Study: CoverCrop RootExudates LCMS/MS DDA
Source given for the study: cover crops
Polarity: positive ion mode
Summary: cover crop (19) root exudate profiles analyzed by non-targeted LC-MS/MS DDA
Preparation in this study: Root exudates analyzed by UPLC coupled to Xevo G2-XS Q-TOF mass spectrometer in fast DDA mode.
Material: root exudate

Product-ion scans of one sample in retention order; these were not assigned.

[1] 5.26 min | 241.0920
91.054;0.33
107.049;0.12
117.061;0.13
117.069;0.13
118.064;0.18
119.048;0.21
128.062;0.12
143.089;0.12
147.047;0.24
147.085;0.26
153.076;0.17
157.059;0.12
159.091;1.00
165.067;0.16
167.075;0.09
171.080;0.15
171.113;0.09
181.064;0.09
183.083;0.14
183.105;0.10
197.061;0.11
198.075;0.09
198.116;0.09
199.100;0.13
208.087;0.16
211.076;0.31
226.099;0.15
241.093;0.21

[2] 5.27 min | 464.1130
107.050;0.13
135.081;1.00
136.085;0.05
156.030;0.05
174.040;0.19
189.037;0.15
193.051;0.12
206.013;0.21
221.064;0.68
222.068;0.06
251.092;0.57

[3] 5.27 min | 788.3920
110.076;0.01
156.077;0.06
245.126;0.01
406.176;0.01
418.194;0.01
418.212;0.04
419.212;0.01
444.186;0.01
633.322;0.01
770.358;0.01
770.390;0.01
771.325;0.01
771.400;0.01
772.366;0.01
788.398;1.00

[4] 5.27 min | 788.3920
110.069;0.01
156.079;0.07
207.067;0.01
319.149;0.01
418.210;0.03
419.217;0.01
444.185;0.01
563.253;0.01
564.264;0.01
692.805;0.01
770.391;0.01
771.346;0.01
771.402;0.01
788.397;1.00

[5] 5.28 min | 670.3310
129.066;0.52
146.060;1.00
147.075;0.30
170.154;0.12
198.150;0.52
235.110;0.04
292.130;0.71
293.128;0.05
317.221;0.05
343.199;0.05
489.271;0.83
490.275;0.17
670.330;0.09

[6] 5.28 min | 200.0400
78.037;0.06
103.055;0.20
104.056;0.05
127.055;0.11
154.065;1.00
155.069;0.12
156.081;0.57
157.085;0.07

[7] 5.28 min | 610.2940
149.095;0.08
164.070;0.07
165.056;0.06
182.081;0.46
207.069;0.05
220.170;1.00
221.175;0.13
248.164;0.24
265.113;0.05
345.147;0.05
411.228;0.23
412.231;0.04
610.293;0.10

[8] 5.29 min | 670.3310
118.065;0.04
129.066;0.45
146.060;1.00
147.063;0.06
147.076;0.22
170.157;0.12
198.150;0.51
292.131;0.73
293.140;0.04
317.225;0.07
343.205;0.09
489.273;0.69
490.260;0.05
490.278;0.14
670.333;0.14

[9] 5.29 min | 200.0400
78.035;0.09
103.055;0.13
127.057;0.04
128.059;0.06
154.064;1.00
155.069;0.10
156.081;0.50

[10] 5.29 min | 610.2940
120.082;0.04
140.109;0.05
149.094;0.09
149.104;0.04
164.070;0.08
165.056;0.07
182.081;0.44
207.069;0.09
220.172;1.00
221.170;0.06
221.184;0.06
248.168;0.44
265.112;0.08
332.762;0.06
411.230;0.36
412.239;0.05

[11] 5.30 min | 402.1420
149.024;0.07
230.094;0.11
230.105;0.07
276.102;0.05
302.082;0.91
303.089;0.12
320.093;1.00
321.095;0.15

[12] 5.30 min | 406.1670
105.073;0.05
114.092;0.06
133.103;0.12
136.076;0.05
146.058;0.06
149.026;0.75
160.076;0.07
168.138;0.08
177.101;0.14
189.057;0.28
193.050;1.00
194.152;0.05
207.066;0.29
208.064;0.05
223.110;0.06
229.063;0.05
233.082;0.14
233.091;0.15
251.097;0.06
263.053;0.12
263.071;0.16
305.145;0.05
306.111;0.06
321.099;0.06
324.125;0.19
324.159;0.05
325.124;0.09
389.205;0.06

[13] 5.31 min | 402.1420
149.025;0.06
230.097;0.20
302.082;0.92
303.085;0.15
320.093;1.00
321.095;0.10

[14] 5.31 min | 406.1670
112.115;0.04
120.081;0.04
133.103;0.06
146.059;0.07
149.024;0.84
149.036;0.15
151.111;0.07
177.103;0.14
183.156;0.07
189.056;0.39
193.051;1.00
207.065;0.37
208.076;0.05
215.085;0.06
223.109;0.05
233.081;0.14
251.082;0.19
251.094;0.10
262.124;0.05
263.056;0.15
274.196;0.05
306.107;0.06
306.196;0.05
307.142;0.08
324.121;0.05
324.138;0.08
379.148;0.04
388.255;0.05

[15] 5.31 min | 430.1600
120.082;0.21
149.023;0.24
189.055;0.14
207.065;1.00
208.069;0.07
265.107;1.00
266.110;0.10

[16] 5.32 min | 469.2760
149.023;0.07
149.032;0.05
166.138;0.06
207.066;0.10
252.172;0.09
262.156;0.42
263.157;0.05
280.164;0.54
280.173;0.25
281.171;0.08
293.216;0.04
317.229;0.06
332.234;0.40
333.243;0.07
335.232;0.16
335.248;0.09
350.245;0.21
351.248;0.06
352.256;0.08
368.255;1.00
369.249;0.07
369.262;0.12
376.258;0.05
434.271;0.04
451.294;0.05
452.279;0.21
453.287;0.07

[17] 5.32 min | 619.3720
89.059;0.19
99.045;0.07
99.080;0.12
112.111;0.07
133.087;1.00
135.083;0.10
136.078;0.07
138.093;0.58
139.103;0.08
143.108;0.15
149.028;0.17
166.083;0.09
166.093;0.07
177.113;0.33
207.069;0.16
231.160;0.07
273.088;0.07
288.148;0.10
293.117;0.19
310.138;0.10
311.140;0.21
381.801;0.11
437.230;0.09
504.275;0.07
538.213;0.09
561.225;0.09
601.259;0.08
602.378;0.10

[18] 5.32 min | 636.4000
89.056;0.11
89.063;0.17
99.080;0.08
121.094;0.04
133.087;1.00
143.107;0.18
143.120;0.04
146.055;0.04
177.114;0.28
187.132;0.11
195.120;0.04
207.068;0.10
221.139;0.04
231.160;0.19
239.151;0.05
265.106;0.11
275.188;0.11
381.254;0.09
425.271;0.05
619.393;0.24
620.390;0.09

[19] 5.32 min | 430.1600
120.081;0.22
149.023;0.25
189.055;0.13
207.065;1.00
208.069;0.06
265.108;0.90
266.111;0.11

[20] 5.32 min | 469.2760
89.060;0.05
100.112;0.04
114.090;0.04
133.083;0.05
149.023;0.11
177.112;0.06
207.064;0.11
208.155;0.04
210.149;0.07
248.145;0.04
252.166;0.06
262.154;0.40
280.166;0.57
281.172;0.08
332.234;0.40
333.236;0.10
335.232;0.15
336.236;0.04
350.248;0.17
351.253;0.13
352.259;0.11
368.255;1.00
369.251;0.08
369.265;0.15
451.292;0.05
452.274;0.20
452.297;0.04
453.283;0.06

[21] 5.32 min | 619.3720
89.059;0.33
99.085;0.18
133.089;1.00
138.091;0.84
149.021;0.13
166.083;0.19
177.112;0.26
187.129;0.15
193.052;0.20
207.060;0.13
207.072;0.28
208.067;0.14
239.157;0.17
265.107;0.15
273.091;0.20
274.121;0.16
283.150;0.15
292.132;0.21
293.118;0.14
293.151;0.17
310.133;0.16
311.136;0.36
398.176;0.13
410.171;0.19
440.222;0.22
561.208;0.28
576.282;0.13
602.259;0.29

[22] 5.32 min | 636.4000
89.060;0.48
114.092;0.19
133.080;0.37
133.087;0.89
143.105;0.27
177.115;1.00
187.131;0.20
195.128;0.30
207.067;0.61
208.064;0.19
222.129;0.19
231.159;0.20
231.167;0.31
257.162;0.21
265.103;0.30
275.188;0.24
291.203;0.19
423.218;0.20
482.193;0.17
536.324;0.17
556.290;0.21
592.224;0.17
593.242;0.20
605.340;0.37
619.288;0.35
619.314;0.23
619.393;0.37
636.410;0.53

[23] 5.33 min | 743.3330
129.066;0.41
146.060;0.68
147.064;0.05
147.076;0.14
159.094;0.05
243.147;0.09
271.145;0.49
272.148;0.06
292.130;0.76
293.132;0.06
299.141;0.05
390.218;0.07
433.218;0.06
473.208;0.10
562.266;1.00
563.270;0.29

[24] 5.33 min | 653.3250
270.181;0.04
371.229;1.00
372.232;0.13
523.387;0.05
636.460;0.13
636.480;0.09

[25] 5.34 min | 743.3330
129.066;0.56
146.060;0.78
147.069;0.07
147.079;0.11
243.151;0.10
271.145;0.44
292.131;0.69
293.131;0.10
390.220;0.08
433.211;0.06
473.207;0.06
562.268;1.00
563.271;0.33
743.342;0.11

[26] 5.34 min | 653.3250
270.183;0.04
371.229;1.00
372.232;0.11
636.468;0.17

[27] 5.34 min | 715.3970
150.037;0.01
204.125;0.01
207.062;0.02
232.106;0.01
277.108;0.01
306.682;0.01
323.162;0.01
379.149;0.01
421.206;0.01
477.217;0.01
477.261;0.01
494.264;0.01
514.242;0.01
582.234;0.01
602.274;0.01
604.232;0.01
625.308;0.01
646.338;0.01
657.285;0.01
672.254;0.01
672.353;0.01
680.391;0.01
697.198;0.01
697.319;0.01
698.245;0.01
698.357;0.01
706.383;0.01
715.405;1.00

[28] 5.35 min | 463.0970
152.056;0.13
207.063;0.26
265.102;0.21
265.113;0.15
315.106;0.15
381.184;0.14
382.189;0.11
391.139;0.33
435.129;1.00

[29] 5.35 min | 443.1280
229.069;1.00
230.073;0.06
269.101;0.08

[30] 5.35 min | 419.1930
81.072;0.14
117.063;0.21
118.073;0.14
120.081;0.17
121.083;0.19
129.053;0.16
132.066;0.32
135.080;0.54
135.087;0.18
149.024;1.00
173.100;0.20
189.062;0.13
207.067;0.51
209.116;0.34
215.038;0.37
215.049;0.16
228.168;0.17
229.048;0.18
234.116;0.43
263.091;0.15
265.115;0.13
277.075;0.16
337.128;0.14
338.111;0.23
376.215;0.16
402.297;0.15
405.211;0.14
419.199;0.33

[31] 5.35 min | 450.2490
73.028;0.29
80.060;0.31
89.058;0.21
89.064;0.39
102.068;0.65
114.094;0.31
124.080;0.39
133.087;1.00
135.086;0.22
149.023;0.61
150.092;0.35
151.085;0.34
165.097;0.24
178.087;0.21
189.055;0.25
191.077;0.25
207.063;0.27
233.092;0.21
258.149;0.23
273.102;0.42
295.122;0.23
305.228;0.20
313.101;0.21
350.742;0.24
351.115;0.20
364.161;0.21
369.175;0.29
432.288;0.20

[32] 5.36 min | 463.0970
207.067;0.49
265.110;0.87
315.109;0.21
347.111;0.22
365.122;0.22
381.181;0.52
391.137;0.46
405.243;0.15
435.127;1.00
436.127;0.22

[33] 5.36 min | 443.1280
215.091;0.04
229.069;1.00
269.098;0.06

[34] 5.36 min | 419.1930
132.059;0.23
132.065;0.14
132.074;0.16
135.083;0.39
143.085;0.15
149.023;1.00
189.053;0.21
189.063;0.21
193.051;0.17
207.065;0.69
209.118;0.14
214.088;0.16
215.031;0.81
215.051;0.24
226.093;0.16
229.042;0.21
229.055;0.14
234.111;0.20
263.092;0.17
274.172;0.14
277.065;0.33
338.143;0.27
359.233;0.15
402.157;0.16
402.199;0.24
402.222;0.18
403.120;0.20
403.140;0.14

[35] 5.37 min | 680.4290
89.060;0.25
133.086;0.65
143.107;0.06
175.096;0.06
177.113;0.39
187.137;0.04
221.136;0.05
239.149;0.04
327.206;0.07
371.231;0.05
645.407;0.05
663.416;1.00
664.419;0.26

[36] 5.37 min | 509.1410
84.049;0.10
105.033;0.13
118.065;0.14
120.080;0.14
146.060;0.56
146.070;0.15
149.022;0.69
149.031;0.21
157.053;0.10
190.120;0.31
190.134;0.23
199.053;0.18
199.061;0.24
207.060;0.28
207.070;0.90
218.119;0.11
229.048;1.00
230.048;0.16
265.108;0.78
277.077;0.10
295.117;0.21
295.130;0.13
318.098;0.26
318.110;0.11
335.108;0.12
405.112;0.11
435.120;0.10
451.120;0.20

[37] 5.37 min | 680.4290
89.060;0.22
113.097;0.09
131.071;0.05
133.087;1.00
143.110;0.04
177.112;0.36
221.139;0.13
231.160;0.06
239.146;0.06
265.168;0.06
327.202;0.08
663.418;0.99
664.422;0.32

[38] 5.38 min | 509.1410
105.030;0.14
112.112;0.16
146.059;0.19
146.068;0.19
149.024;0.33
182.203;0.13
190.125;0.33
199.064;0.38
207.064;0.71
208.075;0.15
229.047;0.83
265.109;0.89
275.148;0.13
285.097;0.27
295.122;0.60
301.065;0.12
318.091;0.18
318.104;1.00
335.106;0.13
403.104;0.12
405.109;0.22
427.191;0.14
446.355;0.12
451.120;0.27
451.139;0.17
451.183;0.12
465.188;0.13
492.226;0.12

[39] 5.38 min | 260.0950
95.054;0.05
105.070;0.10
122.027;0.06
122.066;0.10
128.060;0.06
128.067;0.05
129.073;1.00
131.079;0.11
131.084;0.23
131.091;0.11
132.083;0.07
133.064;0.12
135.118;0.08
140.115;0.09
141.110;0.06
141.121;0.08
142.081;0.09
155.071;0.05
157.061;0.10
159.120;0.05
161.072;0.06
178.064;0.05
178.143;0.10
179.060;0.05
215.091;0.08
216.083;0.07
233.175;0.07
245.113;0.05

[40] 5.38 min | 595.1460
149.021;0.12
157.049;0.12
179.027;0.11
179.037;0.16
207.066;0.54
208.071;0.06
215.058;0.12
229.049;1.00
230.048;0.08
265.106;0.29
265.118;0.10
273.099;0.06
343.099;0.06
363.067;0.11
371.233;0.11
381.119;0.89
381.145;0.12
389.108;0.08
403.098;0.29
403.121;0.05
421.115;0.24
422.119;0.07
479.157;0.18
491.124;0.08
514.157;0.07
577.151;0.06

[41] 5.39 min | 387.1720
85.085;0.10
91.055;0.15
105.034;0.11
136.077;0.17
141.127;0.11
146.059;0.52
146.068;0.19
147.113;0.18
165.056;0.21
177.138;0.19
182.081;0.13
186.124;0.13
199.095;0.13
209.171;0.13
213.196;0.10
223.040;0.13
229.101;0.13
230.191;0.11
233.081;0.10
252.106;0.10
259.071;0.12
300.204;0.11
305.114;0.12
306.114;1.00
306.128;0.25
306.154;0.11
306.172;0.12
312.101;0.10

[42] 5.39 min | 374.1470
292.097;1.00
293.099;0.12
293.113;0.04

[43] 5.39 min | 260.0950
51.025;0.13
81.068;0.09
91.052;0.21
95.090;0.10
97.046;0.13
99.014;0.09
105.037;0.11
122.063;0.16
123.072;0.15
129.071;1.00
130.076;0.10
131.085;0.22
132.970;0.11
133.065;0.12
143.088;0.21
159.092;0.09
160.075;0.10
163.085;0.09
170.102;0.10
178.064;0.38
178.089;0.14
178.130;0.19
178.143;0.26
179.100;0.10
215.085;0.20
224.109;0.09
227.080;0.12
243.097;0.10

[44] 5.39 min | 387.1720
91.058;0.11
97.069;0.07
114.090;0.08
129.105;0.09
135.070;0.15
136.074;0.12
146.061;0.34
147.070;0.09
152.082;0.09
165.069;0.07
177.134;0.07
177.146;0.08
208.174;0.11
217.105;0.13
218.094;0.07
229.110;0.10
243.080;0.10
266.174;0.07
287.138;0.14
288.102;0.17
288.163;0.14
305.110;0.10
305.183;0.11
305.194;0.15
306.109;1.00
306.125;0.63
306.182;0.09
369.295;0.08

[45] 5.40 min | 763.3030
129.066;0.42
130.069;0.05
146.061;0.62
147.076;0.14
263.120;0.23
291.114;0.53
292.128;0.86
293.134;0.08
410.189;0.07
453.180;0.05
473.202;0.09
582.235;1.00
583.238;0.26

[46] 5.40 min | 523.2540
198.160;0.17
299.207;1.00
300.211;0.13

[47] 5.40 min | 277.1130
79.055;0.17
83.059;0.20
100.107;0.19
103.054;0.51
106.065;0.18
110.073;0.16
120.082;0.50
134.073;0.17
135.081;0.23
138.055;0.22
146.077;0.17
148.116;0.15
157.103;0.18
161.099;0.20
161.141;0.18
162.099;0.24
165.014;0.15
176.143;0.40
178.065;0.24
194.115;0.49
195.123;1.00
196.169;0.15
201.050;0.70
218.164;0.71
232.169;0.16
232.179;0.15
232.220;0.26
260.171;0.27

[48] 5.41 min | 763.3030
129.066;0.40
146.061;0.75
147.075;0.14
263.119;0.31
291.114;0.60
292.129;1.00
293.129;0.06
410.186;0.05
453.178;0.05
473.205;0.10
582.235;0.92
583.238;0.30

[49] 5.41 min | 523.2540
198.161;0.16
299.208;1.00
300.213;0.11

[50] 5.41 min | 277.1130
79.058;0.32
91.051;0.32
91.058;0.35
93.071;0.49
103.053;0.46
118.064;0.56
120.082;0.40
134.070;0.39
136.084;0.39
147.078;0.45
148.084;0.41
148.114;0.28
149.101;0.29
163.124;0.34
176.146;0.80
177.073;0.40
178.123;0.29
184.182;0.32
192.149;0.47
195.088;0.49
195.121;0.96
195.133;0.29
196.090;0.29
201.045;0.42
218.161;0.76
218.172;1.00
232.126;0.36
259.193;0.29

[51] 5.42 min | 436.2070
149.025;0.15
189.057;0.07
207.066;0.49
265.107;1.00
266.111;0.10
